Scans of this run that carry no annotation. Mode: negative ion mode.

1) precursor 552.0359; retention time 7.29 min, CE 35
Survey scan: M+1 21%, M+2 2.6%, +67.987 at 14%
59.014, 280; 60.017, 29; 141.017, 1000; 142.020, 231; 223.020, 141; 224.023, 64; 246.981, 82; 305.023, 106; 306.026, 81; 328.984, 61;
410.988, 22

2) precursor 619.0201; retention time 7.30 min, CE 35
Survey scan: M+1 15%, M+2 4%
59.014, 267; 127.001, 630; 141.017, 1000; 209.004, 129; 223.020, 148; 291.007, 247; 305.023, 171; 373.010, 81; 387.026, 45

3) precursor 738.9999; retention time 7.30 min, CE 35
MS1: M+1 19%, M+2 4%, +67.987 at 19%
59.014, 143; 141.017, 447; 164.977, 22; 246.981, 1000; 270.942, 40; 328.984, 675; 352.945, 48; 410.987, 663; 434.948, 41; 492.990, 111;
574.992, 26

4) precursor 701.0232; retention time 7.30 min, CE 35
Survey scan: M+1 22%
59.014, 215; 127.001, 521; 141.017, 1000; 209.004, 130; 223.020, 157; 291.007, 265; 305.023, 265; 373.010, 152; 387.026, 99

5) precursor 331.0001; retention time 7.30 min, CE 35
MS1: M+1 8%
59.014, 622; 84.990, 39; 99.006, 62; 127.001, 1000; 141.016, 469

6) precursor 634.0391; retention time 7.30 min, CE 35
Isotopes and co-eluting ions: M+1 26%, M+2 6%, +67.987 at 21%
59.014, 263; 60.017, 26; 141.017, 1000; 142.020, 220; 223.020, 146; 224.023, 62; 246.981, 79; 305.023, 192; 306.026, 113; 328.984, 57;
387.026, 44; 388.029, 48; 410.987, 33

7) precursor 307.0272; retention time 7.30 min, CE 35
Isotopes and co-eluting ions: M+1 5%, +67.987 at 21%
59.014, 1000; 60.017, 110; 61.018, 199; 127.001, 46; 141.017, 455; 142.020, 102; 143.021, 215; 143.107, 22

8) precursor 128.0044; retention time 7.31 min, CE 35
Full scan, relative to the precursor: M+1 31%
59.014, 1000; 60.017, 165

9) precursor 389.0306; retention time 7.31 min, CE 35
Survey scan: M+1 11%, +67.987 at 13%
59.014, 757; 60.017, 65; 61.018, 77; 99.006, 26; 127.001, 64; 141.017, 1000; 142.020, 168; 143.021, 243; 223.020, 30

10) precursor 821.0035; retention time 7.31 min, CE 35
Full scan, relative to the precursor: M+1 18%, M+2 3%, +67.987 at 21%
59.014, 102; 141.016, 411; 164.978, 22; 246.981, 1000; 270.942, 29; 328.984, 721; 352.945, 38; 410.987, 667; 434.948, 31; 492.990, 208;
574.993, 111

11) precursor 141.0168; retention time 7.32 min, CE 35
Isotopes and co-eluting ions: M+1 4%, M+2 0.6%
59.014, 1000

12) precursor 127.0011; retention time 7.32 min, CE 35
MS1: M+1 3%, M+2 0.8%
59.014, 1000

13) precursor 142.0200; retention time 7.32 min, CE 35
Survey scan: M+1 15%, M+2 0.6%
59.014, 1000; 60.017, 193

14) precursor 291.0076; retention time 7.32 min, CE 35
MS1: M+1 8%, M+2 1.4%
59.014, 1000; 127.001, 738; 141.017, 358

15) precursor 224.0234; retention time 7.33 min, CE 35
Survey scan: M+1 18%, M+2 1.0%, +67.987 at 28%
59.014, 1000; 60.017, 333; 141.017, 115; 142.020, 115

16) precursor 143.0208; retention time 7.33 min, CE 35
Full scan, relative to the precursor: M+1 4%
59.014, 1000; 60.017, 214; 60.993, 24; 61.018, 392; 99.006, 62

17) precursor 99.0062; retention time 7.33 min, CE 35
59.014, 1000

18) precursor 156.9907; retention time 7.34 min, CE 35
59.014, 1000

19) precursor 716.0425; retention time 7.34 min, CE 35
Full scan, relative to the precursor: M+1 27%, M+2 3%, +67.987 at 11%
59.014, 201; 60.017, 21; 141.017, 1000; 142.020, 196; 223.020, 168; 224.023, 61; 246.981, 36; 305.023, 254; 306.026, 129; 328.984, 21;
387.026, 112; 388.029, 83; 410.987, 20

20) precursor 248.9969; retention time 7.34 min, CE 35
59.014, 1000; 84.990, 38; 99.006, 48; 127.001, 595; 141.016, 179; 148.973, 28; 166.983, 52

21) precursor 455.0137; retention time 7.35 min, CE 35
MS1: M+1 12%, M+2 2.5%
59.014, 466; 127.001, 986; 141.016, 1000; 209.004, 124; 223.020, 79; 291.007, 67; 305.023, 22

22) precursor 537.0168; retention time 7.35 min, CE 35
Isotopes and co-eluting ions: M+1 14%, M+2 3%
59.014, 267; 127.001, 739; 141.016, 1000; 209.004, 151; 223.020, 147; 291.007, 213; 305.023, 107; 373.010, 25

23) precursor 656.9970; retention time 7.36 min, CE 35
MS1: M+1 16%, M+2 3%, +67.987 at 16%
59.014, 226; 141.017, 587; 164.978, 27; 246.981, 1000; 270.942, 77; 328.984, 677; 352.945, 83; 410.987, 499; 434.948, 60; 492.990, 28

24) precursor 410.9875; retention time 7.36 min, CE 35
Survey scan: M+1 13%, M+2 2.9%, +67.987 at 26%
59.014, 406; 141.016, 617; 164.978, 49; 182.988, 27; 246.981, 1000; 328.984, 144

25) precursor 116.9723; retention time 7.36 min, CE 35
50.673, 68; 59.014, 1000; 70.445, 72; 76.403, 70; 86.808, 70

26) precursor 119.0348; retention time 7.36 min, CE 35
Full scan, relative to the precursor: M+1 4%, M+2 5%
59.014, 1000

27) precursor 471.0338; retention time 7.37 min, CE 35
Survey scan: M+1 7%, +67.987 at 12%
59.014, 429; 60.017, 34; 61.018, 37; 127.001, 41; 141.017, 1000; 142.020, 130; 143.021, 174; 223.020, 88; 225.024, 33; 246.981, 191;
263.012, 34; 305.023, 20; 328.984, 106

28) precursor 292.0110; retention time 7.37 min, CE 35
59.014, 1000; 60.017, 215; 127.001, 595; 128.004, 269; 141.016, 267; 142.020, 156

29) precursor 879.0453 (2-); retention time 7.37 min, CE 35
59.014, 64; 141.017, 1000; 223.020, 224; 305.023, 380; 387.026, 436; 469.029, 224; 551.032, 117; 633.035, 29

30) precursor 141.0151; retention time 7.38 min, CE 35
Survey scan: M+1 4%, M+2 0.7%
59.014, 1000

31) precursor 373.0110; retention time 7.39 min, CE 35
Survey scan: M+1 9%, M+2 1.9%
59.014, 649; 127.001, 1000; 141.017, 773; 209.004, 49

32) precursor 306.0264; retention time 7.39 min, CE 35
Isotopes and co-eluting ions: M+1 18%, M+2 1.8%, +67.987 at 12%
59.014, 1000; 60.017, 205; 141.017, 504; 142.020, 267

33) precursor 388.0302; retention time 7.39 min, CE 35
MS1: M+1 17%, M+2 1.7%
59.014, 721; 60.017, 110; 141.017, 1000; 142.020, 365; 143.021, 25; 223.020, 30; 224.023, 21

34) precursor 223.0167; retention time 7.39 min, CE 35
59.014, 1000; 141.017, 222

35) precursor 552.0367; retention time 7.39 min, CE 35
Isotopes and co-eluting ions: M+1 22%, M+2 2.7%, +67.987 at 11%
59.014, 273; 60.017, 30; 141.017, 1000; 142.020, 244; 223.020, 149; 224.023, 63; 246.981, 63; 305.023, 116; 306.026, 90; 328.984, 50

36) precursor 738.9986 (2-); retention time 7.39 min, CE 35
59.014, 61; 141.017, 343; 246.981, 1000; 270.942, 26; 328.984, 887; 352.945, 104; 410.987, 765; 434.948, 94; 492.990, 245; 516.951, 39;
574.993, 125; 598.954, 33

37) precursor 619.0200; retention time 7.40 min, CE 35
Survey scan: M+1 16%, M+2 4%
59.014, 244; 127.001, 601; 141.017, 1000; 209.004, 118; 223.020, 138; 291.007, 250; 305.023, 179; 373.010, 84; 387.026, 40

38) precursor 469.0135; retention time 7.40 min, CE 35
59.014, 364; 141.017, 1000; 223.020, 117; 305.023, 49

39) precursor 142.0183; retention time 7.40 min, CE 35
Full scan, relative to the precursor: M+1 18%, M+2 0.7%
59.014, 1000; 60.017, 204

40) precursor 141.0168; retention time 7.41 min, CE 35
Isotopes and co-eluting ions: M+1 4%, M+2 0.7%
59.014, 1000

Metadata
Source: Vibrio cholerae
Instrument: Thermo Fusion Orbitrap
Run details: material: bacterial cells; method: hilic neg; strain: N16961 background; factor: mutanat; sample source: Bacterial origin
Data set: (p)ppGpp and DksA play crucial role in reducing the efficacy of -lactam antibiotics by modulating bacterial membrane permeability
